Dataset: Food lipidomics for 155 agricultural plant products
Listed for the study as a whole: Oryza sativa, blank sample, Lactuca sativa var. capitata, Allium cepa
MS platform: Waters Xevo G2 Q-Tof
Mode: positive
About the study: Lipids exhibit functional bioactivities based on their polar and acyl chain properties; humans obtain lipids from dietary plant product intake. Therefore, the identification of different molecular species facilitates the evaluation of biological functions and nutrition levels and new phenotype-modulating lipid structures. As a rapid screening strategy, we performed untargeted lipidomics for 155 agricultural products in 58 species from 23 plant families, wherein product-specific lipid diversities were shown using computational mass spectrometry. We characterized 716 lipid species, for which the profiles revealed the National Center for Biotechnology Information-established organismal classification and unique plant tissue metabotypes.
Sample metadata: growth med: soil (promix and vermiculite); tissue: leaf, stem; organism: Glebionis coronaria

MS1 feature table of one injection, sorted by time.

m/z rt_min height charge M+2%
645.482 2.53 3.0e2 - -
167.106 2.55 1.2e3 - -
568.425 2.55 7.7e2 - -
728.492 2.55 6.7e2 - -
802.536 2.55 5.9e2 - -
233.155 2.55 5.1e2 - -
1082.559 2.55 4.1e2 - -
627.455 2.58 5.1e2 - -
594.417 2.58 3.5e2 - -
170.127 2.59 3.1e2 - -
618.422 2.61 1.3e3 - -
841.540 2.61 1.1e3 - -
586.434 2.61 5.9e2 - -
789.504 2.61 4.4e2 - -
147.931 2.63 8.3e2 - -
820.544 2.63 4.1e2 - -
712.494 2.63 3.5e2 - -
704.495 2.63 3.3e2 - -
328.321 2.65 5.0e2 - -
789.520 2.65 3.0e2 - -
283.220 2.67 1.3e3 - -
170.130 2.67 7.7e2 - -
643.465 2.67 3.6e2 - -
840.532 2.69 4.4e2 - -
375.266 2.69 3.9e2 - -
445.319 2.69 3.4e2 - -
361.251 2.69 3.1e2 - -
970.604 2.70 1.3e3 - -
971.622 2.70 1.0e3 1 -
444.378 2.70 3.9e2 - -
207.157 2.70 2.9e2 - -
509.359 2.72 1.1e3 - -
733.469 2.72 9.4e2 1 -
1073.568 2.72 5.1e2 - -
568.422 2.72 4.4e2 - -
968.604 2.73 7.9e2 - -
971.586 2.73 7.6e2 - -
975.569 2.73 6.3e2 1 -
645.413 2.73 6.0e2 - -
618.414 2.73 4.7e2 - -
582.399 2.73 3.5e2 - -
171.147 2.75 4.2e2 - -
714.511 2.75 4.2e2 - -
271.271 2.75 3.1e2 - -
600.338 2.76 1.1e3 - -
581.397 2.76 5.2e2 - -
844.560 2.76 3.4e2 - -
190.958 2.77 6.5e2 - -
792.518 2.77 6.0e2 - -
810.519 2.77 4.3e2 - -
716.503 2.77 4.3e2 - -
715.509 2.79 5.5e2 - -
812.526 2.79 3.5e2 - -
832.521 2.82 1.0e3 - -
566.377 2.84 5.8e2 - -
419.783 2.84 5.0e2 - -
1073.557 2.84 4.8e2 - -
1073.228 2.85 7.6e2 - -
830.558 2.85 5.6e2 - -
814.547 2.85 5.1e2 - -
568.414 2.86 8.2e2 - -
566.396 2.86 6.0e2 - -
666.468 2.86 5.3e2 - -
772.505 2.86 3.7e2 - -
788.518 2.87 9.9e2 - -
565.396 2.87 7.6e2 - -
520.356 2.87 7.5e2 - -
492.355 2.87 6.6e2 - -
714.496 2.87 5.5e2 - -
434.293 2.87 4.2e2 - -
970.594 2.87 3.9e2 - -
823.589 2.87 3.7e2 - -
442.296 2.87 3.4e2 - -
601.320 2.88 1.3e3 - -
822.573 2.88 8.3e2 - -
971.605 2.91 4.5e2 - -
605.443 2.91 3.7e2 - -
310.308 2.92 1.4e3 - -
812.544 2.92 1.1e3 - -
714.511 2.92 6.8e2 - -
970.621 2.92 6.6e2 - -
856.567 2.92 5.0e2 - -
688.495 2.92 4.3e2 - -
706.508 2.92 4.2e2 - -
286.188 2.92 4.1e2 - -
816.548 2.92 3.0e2 - -
566.384 2.93 6.9e2 - -
410.773 2.93 5.3e2 2 -
609.449 2.95 1.4e3 1 -
628.467 2.95 1.1e3 1 -
756.517 2.95 7.9e2 - -
815.515 2.95 6.7e2 1 -
866.598 2.95 6.1e2 - -
188.956 2.95 5.7e2 - -
791.563 2.95 4.5e2 - -
814.537 2.98 1.1e3 - -
791.528 2.98 1.0e3 - -
797.555 2.98 9.9e2 - -
828.515 2.98 5.8e2 - -
827.481 2.98 5.0e2 - -
1169.985 2.98 4.1e2 - -
379.262 2.99 9.7e2 - -
794.538 3.00 1.2e3 1 -
155.103 3.00 3.5e2 - -
794.512 3.01 8.9e2 - -
847.562 3.01 7.5e2 - -
411.777 3.01 5.4e2 - -
432.787 3.01 3.2e2 - -
866.555 3.01 4.1e2 - -
441.787 3.03 8.7e2 - -
565.403 3.03 5.4e2 - -
350.260 3.04 7.5e2 2 -
441.794 3.04 6.3e2 - -
420.790 3.04 4.3e2 - -
336.320 3.06 1.2e3 - -
221.152 3.06 7.7e2 - -
442.801 3.06 7.7e2 - -
617.417 3.06 4.8e2 - -
843.529 3.06 4.6e2 - -
964.619 3.06 3.4e2 - -
566.405 3.06 3.4e2 - -
181.121 3.08 1.3e3 1 -
433.797 3.08 1.1e3 - -
393.297 3.08 7.2e2 - -
842.541 3.08 6.7e2 - -
852.590 3.08 6.2e2 - -
788.536 3.08 5.8e2 - -
184.075 3.08 4.7e2 - -
782.564 3.08 4.7e2 - -
190.954 3.08 4.7e2 - -
805.544 3.08 4.4e2 - -
1002.592 3.08 4.3e2 - -
449.336 3.10 1.0e3 - -
775.550 3.10 7.6e2 - -
171.148 3.10 5.3e2 - -
832.526 3.10 3.2e2 - -
411.782 3.12 1.2e3 2 -
775.518 3.12 9.8e2 - -
813.516 3.12 9.1e2 - -
799.584 3.12 9.1e2 - -
824.568 3.12 8.9e2 - -
614.482 3.12 6.4e2 - -
815.544 3.15 1.4e3 1 -
445.359 3.15 5.1e2 - -
613.459 3.15 4.8e2 - -
613.489 3.18 1.3e3 - -
424.791 3.18 1.2e3 - -
814.558 3.18 1.2e3 - -
429.794 3.18 1.0e3 - -
147.932 3.18 8.4e2 - -
190.959 3.18 6.7e2 - -
712.479 3.18 5.3e2 - -
629.466 3.18 5.2e2 - -
425.308 3.18 5.2e2 - -
770.536 3.18 4.8e2 - -
842.572 3.21 9.2e2 - -
149.933 3.21 6.7e2 - -
712.493 3.21 6.7e2 - -
142.027 3.21 5.9e2 - -
413.796 3.21 5.1e2 - -
433.793 3.21 3.2e2 - -
842.554 3.23 1.3e3 1 -
807.523 3.23 1.3e3 - -
690.507 3.23 7.3e2 - -
421.785 3.23 6.2e2 - -
431.801 3.23 4.6e2 - -
181.124 3.25 6.6e2 - -
766.479 3.25 6.1e2 - -
618.438 3.25 5.7e2 - -
783.536 3.25 5.2e2 - -
441.793 3.25 4.0e2 - -
844.592 3.25 3.5e2 - -
410.786 3.25 3.1e2 - -
804.535 3.26 9.9e2 1 -
568.432 3.26 9.2e2 - -
825.578 3.26 6.7e2 - -
765.483 3.26 6.7e2 - -
847.575 3.26 6.2e2 - -
797.546 3.26 5.2e2 - -
794.559 3.26 3.7e2 - -
430.293 3.26 2.9e2 - -
774.565 3.28 1.4e3 - -
589.482 3.28 7.2e2 - -
846.586 3.28 5.5e2 - -
496.434 3.28 4.8e2 - -
429.375 3.28 4.4e2 - -
715.511 3.28 4.3e2 - -
209.084 3.28 4.2e2 - -
139.145 3.28 3.5e2 - -
546.398 3.29 1.0e3 - -
812.592 3.29 8.8e2 - -
615.507 3.29 7.0e2 - -
799.555 3.29 3.9e2 - -
190.954 3.31 6.9e2 - -
279.160 3.31 6.5e2 - -
691.512 3.31 3.3e2 - -
816.530 3.32 1.1e3 - -
811.555 3.32 8.0e2 - -
825.598 3.32 7.1e2 - -
852.622 3.32 6.4e2 - -
170.126 3.32 3.9e2 - -
692.501 3.32 3.4e2 - -
334.268 3.34 1.1e3 - -
741.479 3.34 1.0e3 - -
547.397 3.34 8.7e2 - -
848.552 3.34 8.3e2 - -
849.549 3.34 7.3e2 - -
447.386 3.34 6.6e2 - -
717.461 3.34 4.4e2 - -
792.549 3.34 3.4e2 - -
823.569 3.35 9.6e2 - -
410.775 3.35 5.0e2 - -
742.470 3.35 3.9e2 - -
631.500 3.35 3.2e2 - -
188.958 3.37 9.4e2 - -
149.930 3.37 7.3e2 - -
773.565 3.37 7.2e2 - -
822.578 3.37 6.8e2 - -
529.396 3.37 4.1e2 - -
149.025 3.41 7.8e2 - -
333.256 3.44 1.2e3 - -
447.375 3.44 4.8e2 - -
338.283 3.44 3.8e2 - -
285.221 3.46 7.8e2 - -
161.134 3.46 5.9e2 - -
123.115 3.46 4.7e2 - -
322.265 3.48 1.3e3 - -
337.261 3.48 7.1e2 - -
157.101 3.48 4.3e2 - -
796.553 3.48 3.5e2 - -
826.566 3.51 1.3e3 - -
446.368 3.55 9.6e2 - -
960.593 3.55 8.4e2 - -
773.535 3.55 4.5e2 - -
806.527 3.58 7.9e2 - -
809.563 3.66 6.8e2 - -
585.425 3.73 1.3e3 - -
261.221 3.80 9.8e2 - -
1442.041 3.91 1.3e3 - -
851.599 3.91 8.8e2 - -
848.579 3.95 1.1e3 - -
1562.150 3.95 1.1e3 - -
1562.093 3.95 8.4e2 - -
1529.101 3.95 7.4e2 - -
1530.060 3.95 5.9e2 - -
1486.089 3.98 4.7e2 - -
1509.059 4.02 1.1e3 - -
903.565 4.05 9.2e2 - -
447.380 4.05 7.1e2 - -
149.932 4.05 4.9e2 - -
190.957 4.05 4.8e2 - -
313.273 4.09 1.3e3 - -
826.585 4.09 1.1e3 - -
413.796 4.09 9.9e2 - -
817.608 4.13 1.5e3 - -
728.510 4.13 1.2e3 - -
425.796 4.13 1.1e3 - -
1528.104 4.13 1.0e3 - -
1499.063 4.16 1.1e3 - -
864.468 4.16 4.2e2 - -
339.289 4.20 1.3e3 - -
1566.123 4.20 1.3e3 - -
758.287 4.20 1.2e3 - -
763.567 4.20 1.1e3 - -
1446.084 4.20 4.7e2 - -
1563.152 4.23 1.3e3 - -
759.774 4.23 1.2e3 - -
817.641 4.23 1.0e3 - -
1449.061 4.23 8.8e2 - -
335.263 4.23 8.4e2 - -
843.648 4.27 1.4e3 - -
1526.124 4.27 1.1e3 - -
1567.160 4.27 9.7e2 - -
578.514 4.31 9.7e2 - -
806.562 4.31 9.5e2 - -
807.550 4.31 6.6e2 - -
715.517 4.34 1.3e3 - -
827.585 4.34 7.2e2 - -
818.640 4.34 5.5e2 - -
170.129 4.34 5.0e2 - -
691.508 4.34 4.7e2 - -
446.370 4.38 1.3e3 - -
815.581 4.38 9.7e2 - -
1488.083 4.38 5.5e2 - -
149.932 4.41 8.3e2 - -
953.530 4.48 5.5e2 - -
988.673 4.48 5.0e2 - -
761.423 4.48 4.4e2 - -
922.506 4.51 1.4e3 - -
888.570 4.51 4.9e2 - -
554.444 4.51 3.0e2 - -
886.553 4.55 5.4e2 - -
921.512 4.55 4.3e2 - -
716.510 4.58 9.8e2 - -
792.554 4.58 4.7e2 - -
616.496 4.62 1.1e3 - -
582.512 4.62 7.1e2 - -
786.797 4.62 7.0e2 - -
190.961 4.62 5.8e2 - -
808.578 4.64 1.1e3 - -
818.624 4.64 5.0e2 - -
809.592 4.64 4.9e2 - -
916.650 4.66 7.0e2 - -
947.573 4.66 5.8e2 - -
790.598 4.66 5.3e2 - -
170.131 4.69 7.6e2 - -
964.686 4.69 5.7e2 - -
917.552 4.69 5.3e2 - -
169.134 4.69 3.4e2 - -
167.034 4.69 3.4e2 - -
906.477 4.72 9.5e2 - -
714.508 4.72 9.2e2 - -
929.505 4.72 4.5e2 - -
715.493 4.72 3.9e2 - -
188.953 4.74 8.2e2 - -
909.409 4.74 8.0e2 - -
621.542 4.78 1.3e3 - -
603.539 4.78 3.9e2 - -
614.491 4.78 3.4e2 - -
446.361 4.81 1.1e3 - -
714.480 4.81 8.3e2 - -
748.606 4.85 7.0e2 - -
864.651 4.88 1.1e3 - -
619.518 4.88 5.0e2 - -
746.541 4.88 5.0e2 - -
571.432 4.88 4.4e2 - -
596.468 4.88 3.8e2 - -
747.564 4.88 3.5e2 - -
949.589 4.91 1.2e3 - -
188.961 4.91 6.9e2 - -
901.534 4.91 6.4e2 - -
716.518 4.91 6.1e2 - -
169.134 4.91 4.4e2 - -
661.538 4.91 4.0e2 - -
870.560 4.94 1.3e3 - -
896.650 4.94 1.3e3 - -
391.284 4.94 1.2e3 - -
904.559 4.94 9.3e2 - -
897.679 4.94 5.3e2 - -
445.375 4.96 1.1e3 - -
170.126 4.96 6.1e2 - -
149.025 4.96 4.4e2 - -
814.661 4.96 4.0e2 - -
666.605 4.99 1.0e3 - -
924.698 4.99 6.2e2 - -
190.959 4.99 5.2e2 - -
622.547 4.99 5.0e2 - -
713.481 4.99 3.3e2 - -
598.434 5.00 9.8e2 - -
553.441 5.00 8.2e2 - -
763.601 5.00 6.7e2 - -
868.630 5.00 2.9e2 - -
810.597 5.02 1.2e3 1 77
688.492 5.02 5.8e2 - -
853.658 5.02 5.8e2 - -
842.570 5.02 3.1e2 - -
668.626 5.05 7.1e2 - -
625.549 5.05 7.0e2 - -
811.580 5.05 6.1e2 - -
691.507 5.05 5.6e2 - -
924.521 5.08 7.9e2 - -
445.368 5.12 1.2e3 - -
712.486 5.12 9.5e2 - -
844.609 5.12 9.4e2 - -
147.933 5.12 8.4e2 - -
569.438 5.12 8.0e2 - -
599.448 5.12 6.1e2 - -
535.478 5.12 5.0e2 - -
118.088 5.12 3.9e2 - -
601.507 5.15 8.0e2 - -
918.584 5.15 5.6e2 - -
601.531 5.15 5.1e2 - -
1464.994 5.18 1.2e3 - -
1463.967 5.20 9.4e2 - -
1342.807 5.22 5.2e2 - -
893.925 5.25 1.2e3 - -
894.866 5.27 1.3e3 - -
893.706 5.27 1.2e3 - -
896.741 5.27 5.6e2 - -
983.517 5.27 4.1e2 - -
1000.723 5.27 3.1e2 - -
813.623 5.29 1.3e3 - -
910.525 5.29 1.2e3 - -
936.525 5.29 5.6e2 - -
895.233 5.29 5.1e2 - -
568.424 5.32 7.0e2 - -
555.445 5.32 6.7e2 - -
951.516 5.32 6.0e2 - -
866.658 5.35 8.6e2 - -
586.538 5.35 8.1e2 - -
170.129 5.38 7.8e2 - -
597.424 5.38 7.3e2 - -
816.641 5.38 6.3e2 - -
817.581 5.38 3.3e2 - -
789.614 5.42 8.5e2 1 -
597.479 5.42 7.4e2 - -
149.024 5.42 6.9e2 - -
712.494 5.42 6.0e2 - -
460.380 5.42 5.6e2 - -
567.418 5.42 3.3e2 - -
